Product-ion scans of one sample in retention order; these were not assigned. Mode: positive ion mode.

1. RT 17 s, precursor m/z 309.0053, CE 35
mz,intensity
282.059,3
281.049,100
280.016,10
268.031,1
267.031,36
265.949,13
246.106,13
245.076,86
244.121,13
238.948,2
237.870,1
210.067,9
209.171,9
202.979,23
202.000,11
181.150,2
176.103,5
174.941,4

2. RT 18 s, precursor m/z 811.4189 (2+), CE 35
mz,intensity
1359.565,2
1358.909,1
1223.557,3
1222.498,8
1221.511,4
1166.581,6
1165.524,18
1164.503,8
1137.639,2
1067.515,1
1066.524,7
1065.445,4
995.398,4
994.435,4
802.260,4
794.410,3
793.640,11
788.543,24
780.474,2
764.545,2
737.462,33
736.762,100
728.366,5
727.685,4
722.961,19
681.108,14
680.272,59
671.767,3
666.525,17
665.773,4
555.295,2
538.421,2
456.357,1
439.188,2
364.135,1
308.243,3

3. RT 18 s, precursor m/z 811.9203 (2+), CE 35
mz,intensity
1360.574,1
1224.671,1
1223.476,5
1222.484,4
1221.481,1
1167.552,3
1166.499,15
1165.532,11
1164.549,3
1068.549,1
1067.478,5
1066.472,5
1065.488,2
996.466,2
995.398,2
802.589,4
795.208,3
794.064,11
788.902,24
780.110,1
764.842,1
738.006,15
737.188,100
729.117,2
728.405,3
723.535,10
722.746,7
682.172,2
680.923,38
680.163,18
671.968,2
667.471,2
666.770,12
665.809,2
611.604,1
308.253,2

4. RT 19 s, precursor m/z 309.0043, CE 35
mz,intensity
281.995,2
281.040,100
280.199,15
266.984,33
266.010,11
246.060,15
245.085,92
244.158,11
239.021,2
223.969,1
210.080,10
209.083,9
208.057,1
203.042,23
202.006,13
181.139,3
180.194,1
175.990,6
175.052,5

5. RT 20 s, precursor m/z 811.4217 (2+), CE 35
mz,intensity
1359.454,2
1223.564,3
1222.534,9
1221.515,4
1166.540,6
1165.495,23
1164.485,9
1067.494,3
1066.475,8
1065.469,4
996.653,1
995.388,4
994.432,2
802.068,6
794.446,3
793.489,13
789.471,2
788.556,26
780.462,1
779.701,2
737.557,36
736.813,100
728.033,8
723.546,5
722.788,15
682.445,2
680.966,17
680.245,57
671.444,3
667.038,4
666.205,15
609.315,1
538.326,2
456.297,2
439.176,2
308.349,2

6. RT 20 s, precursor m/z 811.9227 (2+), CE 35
mz,intensity
1224.592,2
1223.594,8
1222.625,7
1221.541,3
1167.466,5
1166.472,14
1165.501,13
1164.517,6
1067.544,6
1066.508,7
1065.520,3
996.479,2
995.426,4
994.353,2
802.655,4
795.462,3
794.481,7
793.834,6
789.969,2
789.006,24
780.712,3
738.011,22
737.374,100
736.758,50
728.649,9
723.585,17
722.859,6
681.983,2
681.029,40
680.350,38
672.014,2
667.031,11
666.257,9
609.448,2
538.379,2
308.280,2

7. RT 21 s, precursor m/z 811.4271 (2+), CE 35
mz,intensity
1359.595,1
1223.659,3
1222.605,8
1221.603,4
1166.548,4
1165.501,19
1164.516,9
1067.467,2
1066.485,6
1065.461,4
996.327,2
995.406,3
994.382,2
802.134,5
794.520,4
793.617,11
789.385,2
788.452,22
780.567,1
737.467,30
736.798,100
729.009,1
728.183,5
723.931,1
722.982,16
682.840,2
681.622,2
680.523,50
679.882,11
671.552,2
667.066,3
666.191,16
657.777,2
538.307,1
439.169,1
308.355,2

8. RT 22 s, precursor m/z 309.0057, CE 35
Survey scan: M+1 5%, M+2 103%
mz,intensity
282.059,3
281.023,100
280.200,17
266.970,36
265.990,12
246.042,16
245.020,95
244.012,12
239.057,2
223.910,3
223.076,1
217.126,2
210.159,11
209.177,9
208.085,1
203.025,20
202.012,9
181.162,4
176.104,6
175.030,5
106.040,1

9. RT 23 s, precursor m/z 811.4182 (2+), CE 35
mz,intensity
1223.607,3
1222.418,10
1221.423,3
1166.626,7
1165.605,17
1164.722,11
1137.295,2
1067.590,3
1066.416,7
1065.433,4
995.489,5
994.356,1
802.396,2
794.376,3
793.678,10
789.577,2
788.524,27
780.467,2
779.555,1
764.311,2
737.566,35
736.775,100
728.790,2
727.963,4
723.433,6
722.814,15
683.022,2
680.994,18
680.279,47
671.492,2
667.481,2
666.420,14
609.383,1
539.580,2
509.432,2
308.193,2

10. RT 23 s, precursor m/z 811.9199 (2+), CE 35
mz,intensity
1224.610,2
1223.488,6
1222.637,6
1221.560,2
1167.470,3
1166.542,16
1165.582,12
1164.574,5
1138.347,3
1067.446,8
1066.389,6
1065.447,3
996.487,2
995.443,3
994.531,2
802.617,7
795.302,2
794.482,8
793.829,4
789.022,28
738.488,5
737.495,100
736.793,46
729.074,2
728.244,7
723.556,14
722.773,5
681.991,1
680.957,54
680.191,28
672.004,4
666.926,11
665.983,3
609.467,2
421.237,2
308.203,2

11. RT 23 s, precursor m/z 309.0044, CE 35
mz,intensity
282.099,2
281.012,100
280.056,13
266.979,34
265.994,12
246.139,14
245.041,82
244.095,12
239.085,1
238.099,1
224.039,2
217.208,1
210.197,9
209.087,9
203.105,19
202.064,10
181.086,3
176.109,6
174.980,6

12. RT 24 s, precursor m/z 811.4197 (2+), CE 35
mz,intensity
1359.095,2
1223.593,2
1222.554,7
1221.629,2
1166.528,7
1165.533,19
1164.652,11
1067.563,3
1066.526,8
1065.541,4
995.544,5
994.441,2
802.136,4
795.106,2
794.046,8
793.375,2
789.532,3
788.465,25
737.451,36
736.756,100
728.179,6
723.847,2
722.948,14
682.391,2
681.383,5
680.358,69
666.991,6
666.174,18
609.340,2
555.268,1
538.260,2
456.174,3
439.226,2
364.256,1
309.359,2
308.329,2

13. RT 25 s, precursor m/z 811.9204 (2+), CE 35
mz,intensity
1360.856,1
1223.610,6
1222.561,4
1221.488,2
1183.618,2
1167.499,4
1166.492,16
1165.557,11
1164.483,6
1067.480,4
1066.529,5
1065.486,4
996.375,2
995.443,3
802.725,4
794.540,9
793.761,6
789.003,24
780.433,2
738.451,3
737.435,100
736.647,28
728.977,3
728.207,5
723.536,13
722.720,5
683.328,2
682.044,2
680.932,40
680.175,22
667.034,9
666.309,10
456.189,1
440.269,2
439.152,2
308.386,2

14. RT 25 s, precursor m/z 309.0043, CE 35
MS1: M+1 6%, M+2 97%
mz,intensity
282.128,2
281.067,100
280.124,11
267.005,37
265.864,11
246.105,13
245.061,96
244.061,11
239.019,2
223.974,2
223.006,1
217.089,2
210.116,8
209.081,8
203.074,21
201.943,12
181.187,3
180.205,1
176.062,5
174.930,4

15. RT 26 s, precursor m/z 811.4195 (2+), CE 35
mz,intensity
1223.500,4
1222.558,9
1221.501,4
1167.542,1
1166.461,6
1165.454,20
1164.482,9
1067.553,2
1066.427,10
1065.439,4
996.553,1
995.527,5
994.471,2
802.155,6
794.664,2
793.656,12
789.423,3
788.543,23
781.216,2
780.174,2
737.501,33
736.781,100
728.196,6
723.478,6
722.777,12
691.479,2
681.024,13
680.296,55
672.029,3
666.951,4
666.238,13
658.082,2
538.324,2
456.313,2
439.222,2
308.286,3

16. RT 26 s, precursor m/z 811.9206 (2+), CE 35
mz,intensity
1224.609,2
1223.480,7
1222.545,5
1221.498,1
1167.486,3
1166.490,16
1165.531,12
1164.462,4
1067.468,7
1066.444,4
1065.587,3
996.426,4
995.471,2
994.448,1
802.480,5
794.560,9
793.819,8
789.028,25
788.262,2
737.476,100
736.667,28
729.007,4
728.146,4
723.510,12
722.825,5
682.020,2
681.061,38
680.325,34
671.892,2
667.080,9
666.468,6
665.702,2
609.328,1
456.431,1
439.313,2
308.277,2

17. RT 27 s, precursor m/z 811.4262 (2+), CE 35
mz,intensity
1359.659,2
1223.623,4
1222.605,10
1221.395,5
1182.310,2
1166.385,5
1165.534,18
1164.637,10
1067.429,3
1066.482,6
1065.399,5
995.586,5
994.535,2
802.243,5
794.461,2
793.658,13
789.052,12
788.325,22
737.469,33
736.770,100
728.044,9
723.712,2
722.846,13
714.301,2
688.733,2
682.523,2
681.025,16
680.267,54
671.682,2
667.125,7
666.252,16
439.464,2
421.357,2
364.395,2
309.218,1
308.288,2

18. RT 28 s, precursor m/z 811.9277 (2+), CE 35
mz,intensity
1360.673,2
1223.471,5
1222.585,5
1221.588,3
1167.713,2
1166.528,21
1165.413,17
1164.472,7
1067.500,7
1066.536,6
1065.532,4
996.470,5
995.574,2
802.636,7
795.300,2
794.164,15
788.937,33
780.451,2
765.233,2
738.023,23
737.337,100
736.648,35
729.094,4
728.206,6
723.563,17
722.744,7
714.224,2
682.169,4
680.941,61
680.129,23
672.437,2
666.891,17
666.079,8
658.428,2
456.220,2
308.147,3

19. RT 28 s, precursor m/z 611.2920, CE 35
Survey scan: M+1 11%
mz,intensity
594.258,6
593.199,6
579.271,38
578.642,5
562.369,2
450.246,100
449.222,58
448.201,18
438.183,12
437.134,10
436.184,5
435.395,2
406.231,1
399.287,80
398.242,49
397.231,33
387.384,1
379.939,1
370.217,9
369.267,8
368.338,7
367.236,10
366.283,7
365.260,6
350.217,1
349.323,1
336.324,2
335.269,1
238.191,3
237.221,4
236.056,5
197.077,3
196.075,8
195.135,11
192.010,1
174.158,2

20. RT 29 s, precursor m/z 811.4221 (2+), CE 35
mz,intensity
1223.712,3
1222.447,10
1221.499,2
1166.458,7
1165.550,20
1164.505,8
1137.674,2
1067.646,2
1066.578,8
1065.493,4
995.458,4
994.445,2
802.250,4
794.025,8
793.265,5
789.070,7
788.353,17
781.286,2
737.495,36
736.749,100
728.406,7
727.754,3
723.617,7
722.779,15
682.147,1
680.973,17
680.202,46
671.560,2
666.372,17
657.737,2
626.499,2
538.347,1
456.203,1
439.228,2
308.210,3
290.308,1

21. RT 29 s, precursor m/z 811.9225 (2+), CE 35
mz,intensity
1224.582,1
1223.575,8
1222.585,4
1221.639,2
1167.673,3
1166.446,14
1165.455,13
1164.377,4
1068.439,1
1067.511,4
1066.471,4
1065.560,3
996.404,3
995.490,2
994.315,2
802.807,3
795.075,2
794.095,14
788.981,25
780.989,1
737.940,20
737.158,100
728.711,6
723.638,8
722.933,5
683.189,1
681.999,2
680.967,35
680.249,24
671.731,2
667.466,4
666.746,11
539.375,1
457.177,1
439.218,1
308.222,3

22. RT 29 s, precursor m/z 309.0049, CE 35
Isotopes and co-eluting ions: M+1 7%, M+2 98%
mz,intensity
282.058,2
281.011,100
280.052,12
266.989,35
265.941,12
246.043,14
245.020,90
244.018,9
239.000,1
224.000,1
217.086,2
216.199,1
210.095,9
209.054,8
208.252,1
203.041,19
202.076,12
181.138,3
176.070,6
175.017,4

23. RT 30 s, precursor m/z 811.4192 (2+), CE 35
mz,intensity
1359.578,2
1223.523,3
1222.476,7
1221.411,2
1166.558,9
1165.485,22
1164.512,7
1067.588,2
1066.457,9
1065.230,3
995.390,4
994.453,3
802.666,2
801.913,2
794.389,2
793.632,11
789.395,2
788.527,22
787.763,2
739.043,2
737.515,27
736.758,100
728.086,5
724.018,2
722.953,20
680.963,15
680.244,55
671.431,2
666.887,4
666.255,13
612.026,2
609.259,2
555.142,2
456.344,2
439.094,2
308.211,3

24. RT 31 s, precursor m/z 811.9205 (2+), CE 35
mz,intensity
1224.387,3
1223.471,8
1222.596,6
1221.636,4
1167.496,3
1166.512,19
1165.530,14
1164.437,7
1068.419,2
1067.544,5
1066.500,7
1065.415,4
996.525,3
995.527,3
994.574,3
802.590,2
794.917,3
794.150,13
789.517,9
788.819,23
781.274,2
737.959,27
737.295,100
736.609,28
728.542,9
727.699,2
723.866,2
723.221,18
682.231,4
680.936,46
680.246,28
667.421,3
666.709,17
539.279,2
458.435,2
308.271,2

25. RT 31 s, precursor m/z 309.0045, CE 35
mz,intensity
282.066,3
281.024,100
280.001,11
267.913,2
266.974,36
265.915,11
246.098,15
245.101,83
244.122,14
241.014,1
239.046,2
224.075,2
217.101,2
210.123,9
209.143,8
208.167,1
203.001,18
202.004,10
181.197,3
180.065,1
176.056,5
174.922,5

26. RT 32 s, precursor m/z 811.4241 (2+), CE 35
mz,intensity
1359.499,2
1223.527,4
1222.509,6
1221.449,3
1166.532,7
1165.486,16
1164.488,7
1067.378,3
1066.394,8
1065.367,5
995.479,4
994.401,3
802.567,3
801.900,3
794.546,1
793.728,15
789.461,2
788.509,27
780.185,2
737.505,33
736.719,100
728.585,5
727.790,4
723.513,6
722.843,13
682.060,2
681.018,14
680.254,61
666.876,4
666.229,14
610.706,1
538.385,2
456.254,2
439.195,2
421.253,2
308.389,2

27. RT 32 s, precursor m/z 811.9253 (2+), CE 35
mz,intensity
1223.477,6
1222.530,4
1221.486,2
1167.579,3
1166.521,15
1165.576,10
1164.465,7
1067.450,3
1066.339,6
1065.503,3
996.576,2
995.548,2
802.604,5
794.908,3
794.167,12
789.519,9
788.794,16
738.509,3
737.487,100
736.749,42
729.589,1
728.522,6
724.080,2
723.247,9
681.541,11
680.804,35
680.145,21
672.180,3
667.921,2
666.841,12
666.132,8
557.405,1
538.439,1
439.119,2
422.255,1
308.227,4

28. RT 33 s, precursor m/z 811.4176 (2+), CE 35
mz,intensity
1359.630,2
1223.552,3
1222.511,7
1221.509,4
1167.583,1
1166.495,7
1165.445,19
1164.455,8
1137.535,2
1067.647,2
1066.457,8
1065.495,5
995.412,4
994.448,3
802.051,4
794.113,11
793.307,3
789.132,7
788.383,19
780.221,2
737.493,32
736.756,100
728.854,2
727.987,9
723.417,4
722.749,14
682.371,2
680.987,20
680.226,53
671.503,1
666.997,5
666.185,16
556.411,1
538.224,2
456.284,2
308.328,4

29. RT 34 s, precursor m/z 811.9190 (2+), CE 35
mz,intensity
1223.592,10
1222.540,4
1221.595,3
1167.590,4
1166.560,20
1165.595,11
1164.510,6
1068.544,2
1067.523,7
1066.492,6
1065.502,3
996.436,3
995.394,4
994.393,2
802.596,4
794.547,6
793.817,7
789.027,29
788.410,3
738.029,21
737.354,100
736.699,31
728.956,5
728.196,5
724.026,4
723.341,10
722.693,4
681.483,13
680.845,45
680.148,22
671.909,2
666.922,11
666.250,8
457.264,2
439.274,2
308.178,4

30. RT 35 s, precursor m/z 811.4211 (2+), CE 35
mz,intensity
1359.560,2
1223.635,2
1222.597,7
1221.508,4
1166.514,5
1165.503,22
1164.451,7
1137.421,1
1067.517,3
1066.481,9
1065.480,2
996.460,2
995.389,3
994.554,2
802.169,6
793.977,8
793.300,6
788.534,22
780.443,1
764.372,1
737.575,38
736.798,100
729.028,1
728.357,3
723.761,4
722.861,11
682.631,2
681.542,2
680.906,11
680.238,53
671.544,2
666.942,6
666.256,11
538.370,2
439.395,1
308.185,2

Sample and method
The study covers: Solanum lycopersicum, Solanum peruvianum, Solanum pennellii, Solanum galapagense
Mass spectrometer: LTQ-FT (Thermo Fisher Scientific)
Run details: tissue: fruit; cultivar: LA3858; organism: Solanum peruvianum
Dataset: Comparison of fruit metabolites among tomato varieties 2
